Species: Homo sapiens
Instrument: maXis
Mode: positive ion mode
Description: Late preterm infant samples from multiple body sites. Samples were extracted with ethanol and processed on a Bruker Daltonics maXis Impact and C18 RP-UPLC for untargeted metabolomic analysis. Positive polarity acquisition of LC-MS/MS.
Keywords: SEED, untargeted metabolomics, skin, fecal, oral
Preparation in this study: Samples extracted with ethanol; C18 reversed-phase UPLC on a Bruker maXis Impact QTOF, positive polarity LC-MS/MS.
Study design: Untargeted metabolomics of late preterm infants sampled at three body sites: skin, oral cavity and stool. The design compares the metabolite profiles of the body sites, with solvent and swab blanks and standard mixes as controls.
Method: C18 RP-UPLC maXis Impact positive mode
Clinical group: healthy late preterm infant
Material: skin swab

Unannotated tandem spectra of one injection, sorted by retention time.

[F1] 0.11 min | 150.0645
122.025,5;
106.038,5;
105.035,100;
95.050,36;
77.039,23

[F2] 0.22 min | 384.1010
357.104,5;
355.105,11;
253.056,5;
234.956,4;
226.064,8;
225.065,16;
218.984,6;
216.950,5;
203.052,5;
199.046,14;
181.035,6;
150.067,8;
149.060,100;
105.034,28

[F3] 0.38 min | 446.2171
338.103,6;
337.103,12;
149.061,19;
133.106,5;
132.102,100;
105.034,4;
86.097,37

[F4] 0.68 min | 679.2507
367.141,4;
366.138,20;
365.136,100;
338.109,12;
337.104,49

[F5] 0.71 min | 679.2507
367.147,2;
366.140,19;
365.136,100;
338.108,9;
337.104,55

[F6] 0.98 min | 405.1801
341.161,3;
263.081,47;
246.072,9;
245.069,65;
245.006,3;
235.085,30;
227.060,7;
223.100,3;
218.076,14;
217.075,100;
200.070,4;
199.065,31;
181.055,6;
125.098,3

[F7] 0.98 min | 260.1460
235.085,5;
217.076,40;
215.026,5;
199.064,23;
180.092,40;
171.086,100;
162.083,12;
151.074,5;
144.064,13;
127.054,11;
125.097,8;
118.047,21;
109.043,5;
107.085,5

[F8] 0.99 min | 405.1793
359.179,2;
341.162,5;
263.082,31;
246.070,9;
245.070,57;
235.085,34;
227.059,7;
218.084,7;
217.076,100;
200.070,4;
199.065,34;
181.051,7;
149.060,2;
105.035,4

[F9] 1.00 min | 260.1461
217.074,57;
199.066,21;
180.092,55;
177.041,9;
173.085,10;
173.049,8;
171.086,100;
162.081,15;
151.072,21;
144.064,20;
127.051,10;
125.095,21;
118.045,18;
109.043,9

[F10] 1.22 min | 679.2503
367.147,4;
366.138,18;
365.136,100;
338.107,9;
337.104,49

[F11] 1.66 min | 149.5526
106.039,13;
105.035,100;
95.050,20;
91.055,22;
77.039,9

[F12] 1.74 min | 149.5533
119.086,4;
109.053,4;
106.041,8;
105.035,100;
95.049,24;
92.060,4;
91.056,30;
77.040,18

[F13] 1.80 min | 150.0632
109.051,5;
106.041,11;
105.035,100;
95.049,43;
91.055,21;
77.042,9

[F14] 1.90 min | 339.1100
337.201,5;
337.105,100;
163.075,13;
105.035,23

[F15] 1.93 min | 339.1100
339.110,7;
337.104,100;
285.065,5;
163.078,19;
149.061,7;
105.035,26

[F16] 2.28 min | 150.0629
150.066,4;
106.039,8;
105.035,100;
95.049,23;
77.040,11

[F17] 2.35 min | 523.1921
339.105,4;
338.107,20;
337.104,100;
337.019,2;
283.150,3;
267.122,2;
251.124,3;
209.078,18

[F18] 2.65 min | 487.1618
485.217,4;
303.069,6;
302.077,18;
301.073,100;
299.144,4;
299.116,3;
267.124,4;
251.124,6;
243.058,4;
241.144,3;
210.082,6;
209.078,38;
105.035,3

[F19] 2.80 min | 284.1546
284.154,43;
282.139,12;
266.142,18;
265.139,100;
247.127,7;
215.023,8;
168.082,7;
167.071,40;
163.076,12;
161.104,7;
153.056,11;
125.058,9;
123.073,7;
99.044,9

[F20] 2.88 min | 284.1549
284.155,31;
282.138,10;
266.143,26;
265.142,100;
197.014,6;
189.092,8;
177.092,6;
167.069,16;
165.090,7;
163.078,6;
161.096,12;
123.081,7;
99.044,7;
95.083,5

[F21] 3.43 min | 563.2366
563.236,7;
321.127,5;
320.110,15;
319.106,100;
317.068,4;
305.137,3;
302.101,5;
301.096,35;
299.091,3;
267.157,16;
263.081,23;
247.095,6;
245.070,10;
227.060,4

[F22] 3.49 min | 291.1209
291.119,100;
263.079,10;
245.073,5;
215.020,6;
161.101,5;
155.100,5;
141.092,6;
123.080,6;
95.086,5

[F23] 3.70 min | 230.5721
216.027,8;
215.023,100;
198.015,4;
197.013,62;
181.039,5;
179.002,35;
163.029,6;
160.992,14;
150.064,9;
149.060,63;
106.037,10;
105.034,90;
95.050,12;
77.040,6

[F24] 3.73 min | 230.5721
216.028,7;
215.023,80;
197.013,43;
181.039,5;
179.003,30;
163.030,5;
160.991,11;
150.062,8;
149.060,56;
106.037,12;
105.035,100;
95.050,9;
77.039,7;
56.968,5

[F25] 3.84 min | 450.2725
435.237,46;
433.252,53;
433.220,68;
285.065,70;
275.077,90;
265.144,46;
257.072,52;
249.147,100;
235.094,51;
233.082,65;
215.021,64;
209.081,60;
197.009,48;
165.089,47

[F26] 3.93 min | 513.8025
512.242,11;
511.292,20;
511.251,28;
511.218,14;
307.154,15;
305.135,100;
303.113,28;
285.104,15;
233.084,10;
177.101,13;
166.094,13;
151.077,10;
133.087,34;
89.060,16

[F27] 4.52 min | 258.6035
229.040,2;
216.027,3;
215.023,46;
198.015,3;
197.012,25;
179.002,15;
164.079,6;
163.076,46;
160.992,7;
106.037,11;
105.034,100;
95.050,5;
77.039,2

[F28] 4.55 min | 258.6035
215.023,27;
197.012,17;
179.002,7;
164.079,6;
163.076,42;
160.989,5;
106.038,11;
105.034,100;
95.050,2

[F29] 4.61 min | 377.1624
313.096,26;
296.089,5;
295.085,37;
277.077,7;
258.102,100;
215.023,55;
209.068,9;
206.089,10;
197.083,17;
197.012,29;
191.061,8;
179.003,18;
145.069,5;
105.035,14

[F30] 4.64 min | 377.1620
375.178,26;
313.097,23;
295.087,40;
277.074,12;
258.102,100;
215.024,70;
209.069,16;
207.054,9;
206.086,14;
197.085,22;
197.015,43;
179.003,22;
105.034,24;
99.045,9

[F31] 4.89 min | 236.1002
227.061,100;
219.063,10;
209.049,32;
207.052,23;
201.044,19;
197.049,20;
189.046,96;
183.035,17;
171.031,31;
163.078,16;
153.026,10;
149.016,13;
131.002,11;
105.034,73

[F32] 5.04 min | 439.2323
439.230,100;
437.253,35;
437.218,13;
436.276,31;
399.075,6;
245.064,5;
195.098,7;
191.105,6;
177.093,7;
151.073,6;
149.061,8;
133.101,5;
131.085,8;
118.078,6

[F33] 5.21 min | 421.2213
421.217,24;
419.241,100;
418.258,5;
263.084,6;
233.115,13;
215.021,4;
211.095,7;
180.985,6;
167.069,3;
162.983,3;
152.994,4;
149.059,3;
137.060,3;
111.047,3

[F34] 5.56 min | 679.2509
677.372,6;
677.319,5;
676.378,4;
385.186,5;
367.204,3;
367.175,3;
366.141,26;
365.199,3;
365.137,100;
363.178,6;
338.110,13;
337.106,57;
335.225,6;
227.130,4

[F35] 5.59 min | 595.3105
595.308,100;
593.326,35;
592.416,9;
592.323,7;
409.222,6;
407.206,11;
338.108,10;
337.105,41;
280.160,7;
279.159,29;
227.127,6;
209.081,7;
163.076,6;
125.097,7

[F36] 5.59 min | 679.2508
677.369,4;
677.309,5;
385.195,4;
367.206,4;
367.139,3;
366.141,22;
365.189,4;
365.137,100;
363.215,5;
363.180,6;
338.109,14;
337.105,43;
335.222,4;
227.127,4

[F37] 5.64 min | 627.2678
627.268,100;
625.318,22;
625.035,10;
624.308,11;
624.031,44;
471.196,13;
457.172,34;
453.177,23;
440.167,18;
439.164,46;
263.081,24;
245.072,10;
227.130,39;
213.112,18

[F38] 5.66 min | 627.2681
627.268,50;
625.310,34;
625.032,9;
624.306,100;
624.032,38;
457.173,18;
453.176,15;
439.163,24;
438.218,8;
263.084,11;
245.072,7;
227.129,26;
213.112,13;
189.115,9

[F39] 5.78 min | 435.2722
435.272,100;
433.255,34;
417.271,7;
369.198,8;
291.157,6;
263.082,5;
233.110,6;
151.115,6;
119.086,15

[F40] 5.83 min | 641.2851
641.285,100;
639.335,13;
472.197,9;
471.190,36;
457.178,5;
454.183,15;
453.180,67;
415.164,10;
337.106,8;
301.096,10;
263.082,26;
245.074,9;
228.133,5;
227.130,54

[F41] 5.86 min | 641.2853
641.287,100;
639.335,40;
638.331,14;
472.200,14;
471.193,52;
454.178,21;
453.178,83;
415.158,12;
337.103,11;
301.098,14;
263.080,23;
245.073,22;
227.129,86;
125.100,11

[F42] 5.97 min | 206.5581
198.018,6;
197.012,66;
179.002,45;
169.000,7;
160.994,16;
150.984,18;
106.036,8;
105.034,100;
95.049,23;
77.041,14

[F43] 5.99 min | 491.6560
476.111,8;
475.108,28;
389.092,9;
371.082,12;
335.100,13;
334.097,100;
285.066,9;
267.055,6;
215.024,10;
197.014,6;
179.003,3;
150.064,6;
149.061,55;
105.034,28

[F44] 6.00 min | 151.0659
149.061,19;
106.039,16;
105.036,100;
96.053,4;
95.050,36;
78.043,3;
77.040,21

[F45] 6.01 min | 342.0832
283.028,22;
265.013,6;
239.001,22;
230.995,7;
212.986,19;
195.011,10;
177.001,6;
168.995,11;
163.077,12;
150.985,21;
150.064,9;
149.061,71;
106.037,8;
105.034,100

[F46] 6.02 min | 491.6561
476.112,7;
475.107,27;
389.092,9;
371.081,12;
335.100,13;
334.097,100;
285.065,8;
267.056,5;
215.024,9;
197.013,6;
179.003,3;
150.064,6;
149.061,53;
105.034,29

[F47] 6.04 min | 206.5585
198.012,9;
197.014,100;
179.003,51;
160.992,32;
150.987,13;
117.004,12;
105.035,90;
95.052,25;
77.037,12

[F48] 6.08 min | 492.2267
476.111,7;
475.108,26;
389.092,8;
371.081,12;
336.094,3;
335.100,11;
334.097,100;
285.066,8;
267.055,5;
215.024,10;
197.013,5;
150.064,5;
149.061,52;
105.034,29

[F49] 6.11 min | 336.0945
285.066,11;
267.053,8;
216.027,7;
215.024,76;
198.016,4;
197.013,50;
179.002,27;
160.992,11;
151.066,5;
150.064,19;
149.061,96;
106.038,9;
105.035,100;
95.049,5

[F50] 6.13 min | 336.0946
285.065,10;
267.055,9;
233.035,5;
216.028,7;
215.023,86;
197.013,53;
179.003,25;
160.992,9;
151.066,4;
150.064,18;
149.061,100;
106.038,11;
105.035,90;
95.050,4

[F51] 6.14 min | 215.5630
198.023,7;
197.014,98;
179.003,38;
160.994,18;
117.002,7;
106.036,9;
105.035,100;
95.049,27;
77.039,6;
56.968,8

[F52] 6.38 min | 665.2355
663.428,8;
663.385,7;
662.390,4;
371.213,6;
365.139,5;
353.134,3;
352.126,20;
351.213,4;
351.176,3;
351.121,100;
349.197,3;
338.110,16;
337.239,3;
337.106,71

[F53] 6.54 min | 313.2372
313.236,12;
150.065,5;
149.060,100;
125.060,2;
106.039,3;
105.034,37

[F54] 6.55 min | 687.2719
685.426,5;
685.400,4;
653.336,3;
366.146,5;
365.137,22;
349.196,3;
348.167,3;
347.163,24;
346.185,14;
345.181,100;
343.155,3;
291.103,4;
289.121,3;
227.132,4

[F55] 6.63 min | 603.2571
601.353,14;
600.349,3;
401.232,4;
367.146,3;
366.140,27;
365.137,100;
338.099,3;
337.103,16;
263.090,4;
262.114,8;
261.111,84;
139.079,3

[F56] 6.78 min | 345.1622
164.080,12;
163.077,100;
106.038,9;
105.035,96

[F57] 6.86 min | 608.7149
606.432,61;
605.429,100;
451.233,27;
407.208,36;
365.140,30;
291.235,28;
267.163,37;
247.209,32;
177.115,47;
166.093,24;
144.078,29;
133.088,65;
121.067,24;
89.061,49

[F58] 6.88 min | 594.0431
591.415,26;
495.261,35;
451.239,51;
407.212,44;
291.236,29;
247.209,57;
177.114,47;
166.093,34;
147.082,21;
144.079,30;
133.088,100;
124.083,28;
121.068,26;
89.061,64

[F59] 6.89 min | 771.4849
771.479,100;
769.482,4;
768.979,7;
768.472,6;
451.242,2;
427.120,3;
291.240,6;
247.212,6;
177.117,7;
166.094,3;
144.081,4;
133.090,12;
121.068,3;
89.064,5

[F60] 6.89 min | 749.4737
749.466,100;
747.474,4;
746.964,6;
746.457,6;
407.215,2;
291.241,6;
247.213,6;
188.110,2;
177.119,6;
166.096,3;
144.081,3;
133.090,10;
121.069,2;
89.063,4
